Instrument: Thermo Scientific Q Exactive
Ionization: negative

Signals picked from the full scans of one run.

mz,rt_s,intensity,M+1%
177.077,383,1.3e5,-
123.859,383,1.1e5,-
135.030,383,5.8e4,-
172.961,383,4.5e4,-
153.031,383,4.2e4,-
154.942,383,3.4e4,-
163.988,383,3.0e4,-
215.092,384,1.4e5,-
143.046,384,1.3e5,-
217.108,384,6.0e4,-
126.020,384,4.8e4,-
183.005,384,4.2e4,-
197.082,384,2.9e4,-
259.119,384,1.4e5,-
203.092,384,7.8e4,-
229.108,384,3.9e4,-
163.040,384,3.2e4,-
141.967,384,3.1e4,-
289.039,384,3.0e4,-
218.006,385,2.1e5,-
72.993,385,8.5e4,-
182.920,385,6.0e4,-
167.044,385,5.7e4,-
315.145,385,3.4e4,-
115.940,385,3.2e4,-
99.926,386,2.0e5,-
245.103,386,5.9e4,-
102.020,386,5.9e4,-
159.066,386,2.7e5,-
174.992,386,2.2e5,-
125.946,386,1.1e5,-
161.082,386,9.3e4,-
231.087,386,8.6e4,-
149.046,386,5.4e4,-
272.086,386,4.1e4,-
177.040,386,3.2e4,-
133.051,387,1.4e5,-
182.922,387,1.3e5,-
164.072,387,9.1e4,-
236.971,387,7.1e4,-
184.919,387,4.7e4,-
105.019,387,4.1e4,-
349.187,387,3.1e4,-
143.915,387,1.7e5,-
175.061,387,1.2e5,-
105.039,387,1.0e5,-
167.851,387,8.1e4,-
202.029,387,7.3e4,-
130.051,387,6.8e4,-
232.975,387,6.3e4,-
164.035,387,5.1e4,-
219.007,387,4.5e4,-
154.942,387,3.9e4,-
180.923,388,3.3e5,-
139.897,388,1.7e5,-
104.069,388,4.1e4,-
83.050,388,3.6e4,-
247.119,388,3.4e4,-
203.930,388,3.1e4,-
157.872,388,2.6e5,-
136.862,388,1.4e5,-
157.871,388,1.3e5,-
159.869,388,1.1e5,-
125.855,388,1.1e5,-
268.041,388,4.2e4,-
120.038,388,3.8e4,-
257.139,388,3.0e4,-
208.020,388,2.9e4,-
141.894,389,5.2e4,-
290.023,389,3.7e4,-
231.124,389,3.2e4,-
138.860,390,1.0e5,-
152.986,390,7.6e4,-
246.005,390,2.9e4,-
189.013,390,2.7e5,-
226.801,390,1.2e5,-
178.815,390,5.8e4,-
227.794,390,4.6e4,-
179.035,390,3.0e4,-
224.803,391,2.8e5,-
215.838,391,2.8e5,-
225.796,391,2.3e5,-
123.858,391,1.4e5,-
125.854,391,1.1e5,-
124.007,391,9.7e4,-
201.113,391,8.2e4,-
141.895,391,7.7e4,-
176.817,391,6.2e4,-
137.905,391,6.1e4,-
228.799,391,4.1e4,-
129.039,391,3.1e4,-
231.060,391,5.2e4,-
154.942,392,3.6e4,-
136.024,393,1.8e5,-
247.843,393,1.7e5,-
181.014,393,6.3e4,-
249.840,393,6.0e4,-
128.940,393,5.8e4,-
144.030,393,5.1e4,-
303.145,393,3.5e4,-
240.876,393,3.3e4,-
245.845,393,1.8e5,-
236.879,393,1.6e5,-
238.877,393,1.3e5,-
217.836,393,1.2e5,-
227.937,393,1.1e5,-
183.898,393,5.1e4,-
144.028,393,3.9e4,-
139.903,393,3.1e4,-
202.072,394,5.1e4,-
179.919,394,4.3e4,-
133.064,394,1.0e5,-
169.850,394,1.0e5,-
132.966,394,8.5e4,-
135.021,394,5.0e4,-
100.040,394,4.1e4,-
104.070,394,3.4e4,-
187.108,394,3.2e4,-
134.866,395,3.0e5,-
168.028,395,1.5e5,-
166.996,395,5.9e4,-
228.049,395,5.2e4,-
174.932,395,3.1e4,-
130.938,395,3.0e4,-
96.046,396,7.6e4,-
184.025,396,6.0e4,-
288.120,396,3.8e4,-
154.942,396,3.1e4,-
203.869,396,2.9e4,-
140.036,396,1.1e5,-
231.023,397,3.9e4,-
216.830,398,8.9e4,-
99.028,398,5.0e4,-
214.833,399,3.0e5,-
250.031,399,6.9e4,-
187.097,399,2.1e5,-
153.017,399,3.2e4,-
145.989,399,3.1e4,-
432.043,400,3.2e4,-
329.062,400,4.1e4,-
135.030,401,4.1e4,-
308.072,401,1.6e5,15
350.040,401,6.4e4,-
410.061,401,4.5e4,-
321.087,402,8.5e4,-
164.042,403,3.4e4,-
140.999,403,2.9e4,-
71.014,403,2.7e5,-
348.087,403,9.1e4,-
86.025,403,7.3e4,-
272.089,403,7.1e4,-
124.899,403,4.7e4,-
308.081,403,4.3e4,-
118.014,403,4.2e4,-
205.072,404,1.4e5,-
123.858,404,1.2e5,-
125.855,404,9.0e4,-
83.001,404,5.1e4,-
187.109,404,4.2e4,-
254.034,404,4.2e4,-
171.848,404,3.6e4,-
263.114,404,3.3e4,-
201.077,404,8.6e4,-
243.083,404,6.0e4,-
189.077,404,6.0e4,-
304.061,404,5.4e4,-
307.074,404,3.5e4,-
219.087,405,7.1e4,-
83.049,405,5.0e4,-
187.061,406,1.0e5,-
398.120,406,7.7e4,-
253.009,406,3.2e4,-
237.084,407,6.5e4,-
120.987,407,2.9e4,-
143.035,407,4.9e4,-
88.988,408,5.5e4,-
144.975,408,3.0e4,-
158.009,409,3.0e4,-
83.001,409,5.3e4,-
105.046,410,3.0e4,-
256.092,410,1.1e5,-
173.082,410,8.9e4,-
148.991,410,3.8e4,-
186.088,410,3.2e4,-
394.135,410,3.1e4,-
181.135,411,4.3e4,-
101.061,412,9.1e4,-
132.086,412,5.5e4,-
83.049,412,5.2e4,-
182.921,412,2.9e4,-
217.072,413,4.5e4,-
132.966,414,3.0e4,-
273.053,415,1.5e5,-
187.109,415,6.0e4,-
207.081,415,9.2e4,-
355.056,415,4.1e4,-
312.172,415,3.0e4,-
134.866,416,2.4e5,-
122.976,416,3.4e4,-
206.942,416,3.4e4,-
179.038,417,1.5e5,-
152.002,417,5.7e4,-
125.855,417,5.6e4,-
83.001,417,4.7e4,-
182.921,418,3.3e4,-
165.038,418,6.4e4,-
320.092,421,2.6e5,13
119.976,421,6.8e4,-
296.052,422,1.0e5,-
160.061,422,9.5e4,-
182.921,422,3.3e4,-
170.046,424,5.1e4,-
347.103,425,1.9e5,14
144.067,425,1.1e5,-
141.000,425,3.2e4,-
404.105,426,6.2e4,-
341.109,427,2.3e5,-
182.922,427,3.8e4,-
352.946,427,2.9e4,-
483.133,429,5.3e4,-
342.112,429,3.2e4,-
166.014,430,2.4e5,-
74.033,430,3.0e4,-
193.035,431,2.6e5,7
99.009,431,1.8e5,-
122.025,432,1.1e5,-
242.052,432,4.3e4,-
129.019,433,3.0e5,-
212.093,433,1.3e5,-
180.059,435,5.5e4,-
182.922,435,3.2e4,-
206.058,436,4.9e4,-
413.124,436,4.5e4,-
784.150,436,3.2e4,-
162.960,438,2.9e4,-
83.001,439,4.2e4,-
123.858,440,9.0e4,-
270.942,441,4.9e4,-
141.071,441,3.0e5,-
94.030,444,7.1e4,-
280.957,444,2.9e4,-
140.963,444,3.1e5,-
216.830,444,7.0e4,-
182.009,445,5.8e4,-
288.120,446,7.3e4,-
290.023,446,4.0e4,-
304.115,446,3.4e4,-
123.989,447,2.9e4,-
132.965,447,1.1e5,-
145.989,447,9.4e4,-
146.102,447,5.3e4,-
359.045,447,3.8e4,-
337.063,447,3.7e4,-
315.081,448,5.2e4,-
497.093,448,4.4e4,-
97.994,448,3.4e4,-
87.045,448,9.0e4,-
123.947,449,8.9e4,-
332.034,449,4.0e4,-
141.071,450,3.4e5,-
250.031,450,1.8e5,9
228.049,450,1.3e5,-
231.023,450,1.0e5,-
125.945,450,6.7e4,-
125.855,450,5.1e4,-
98.056,450,3.5e4,-
147.043,450,3.2e4,-
196.073,450,3.0e4,-
121.072,450,3.0e4,-
519.075,450,3.9e4,-
403.555,450,3.6e4,-
541.057,450,3.2e4,-
145.989,451,8.9e4,-
146.103,451,6.4e4,-
144.030,451,3.2e4,-
141.071,452,3.3e5,-
179.038,452,1.7e5,-
186.104,453,1.7e5,-
156.998,453,6.8e4,-
140.963,454,3.3e5,-
173.057,454,4.4e4,-
304.061,455,1.3e5,-
288.109,455,3.0e4,-
308.081,456,1.2e5,-
277.129,456,8.8e4,-
657.124,456,4.7e4,-
132.965,456,3.2e5,-
122.033,456,1.9e5,-
321.087,456,1.5e5,14
95.952,456,9.1e4,-
275.114,456,3.4e4,-
235.992,456,3.1e4,-
279.035,457,7.8e4,-
432.043,457,7.4e4,-
344.032,457,5.2e4,-
105.961,457,5.1e4,-
159.011,457,4.1e4,-
413.170,457,3.8e4,-
305.045,457,3.8e4,-
353.149,457,3.3e4,-
217.992,457,3.3e4,-
241.217,457,2.9e4,-
272.089,457,2.3e5,12
635.142,457,7.3e4,-
243.010,457,6.3e4,-
613.160,457,5.2e4,-
679.106,457,5.1e4,-
288.066,457,4.4e4,-
430.390,457,3.0e4,-
335.171,457,2.9e4,-
305.056,458,3.4e4,-
118.014,458,3.2e4,-
71.014,459,2.1e5,-
350.040,459,1.8e5,13
236.988,459,1.3e5,-
72.993,459,1.2e5,-
410.062,459,9.2e4,-
307.074,459,7.3e4,-
307.075,459,6.8e4,-
100.004,459,7.9e4,-
306.250,459,7.6e4,-
224.068,459,4.2e4,-
330.054,459,4.2e4,-
111.947,459,3.7e4,-
84.022,459,3.0e4,-
125.950,459,3.0e4,-
404.044,460,4.3e4,-
79.957,460,1.4e5,-
305.904,460,9.4e4,-
136.863,460,3.7e4,-
426.026,460,2.9e4,-
140.963,461,3.3e5,-
98.956,461,5.6e4,-
289.129,462,4.0e4,-
372.022,463,5.2e4,-
410.563,463,4.3e4,-
88.040,464,7.9e4,-
123.858,464,7.4e4,-
133.063,465,1.9e5,-
141.071,466,3.1e5,-
140.963,466,3.3e5,-
200.945,467,4.8e4,-
140.963,469,3.2e5,-
123.858,469,7.7e4,-
267.066,471,3.4e4,-
141.071,471,3.2e5,-
214.833,472,1.9e5,-
212.835,472,2.0e5,-
217.108,472,4.0e4,-
142.051,472,3.6e4,-
125.945,473,6.1e4,-
141.071,474,3.0e5,5
123.946,474,7.8e4,-
216.830,475,5.7e4,-
141.071,476,2.7e5,-
125.946,476,5.5e4,-
160.061,477,2.4e5,-
132.966,477,7.3e4,-
125.855,477,6.1e4,-
140.963,477,3.3e5,-
83.001,477,4.9e4,-
228.932,477,3.7e4,-
141.071,480,3.1e5,-
176.984,480,3.7e4,-
394.135,481,4.6e4,-
83.001,482,3.5e4,-
140.963,482,3.2e5,-
140.963,485,3.3e5,-
606.074,485,1.8e5,24
219.563,485,4.6e4,-
157.872,486,1.2e5,-
302.533,486,8.2e4,20
159.869,486,5.1e4,-
141.071,488,3.1e5,-
310.935,488,3.4e4,-
162.960,488,4.8e4,-
182.922,489,3.2e4,-
382.550,489,3.0e5,-
157.871,489,6.5e4,-
383.052,489,5.9e4,-
242.176,491,8.1e4,22
217.108,492,4.6e4,-
223.798,492,2.1e5,-
273.134,492,4.7e4,-
182.922,492,4.3e4,-
175.036,492,3.2e4,-
246.981,493,1.6e5,-
204.971,493,1.4e5,-
226.801,493,1.0e5,-
286.974,493,6.4e4,-
270.942,493,5.4e4,-
143.023,493,3.4e4,-
221.800,494,1.9e5,-
123.946,494,8.5e4,-
125.945,494,6.2e4,-
83.049,494,5.7e4,-
133.064,494,4.2e4,-
179.038,494,1.9e5,-
225.796,495,1.1e5,-
271.999,495,7.5e4,-
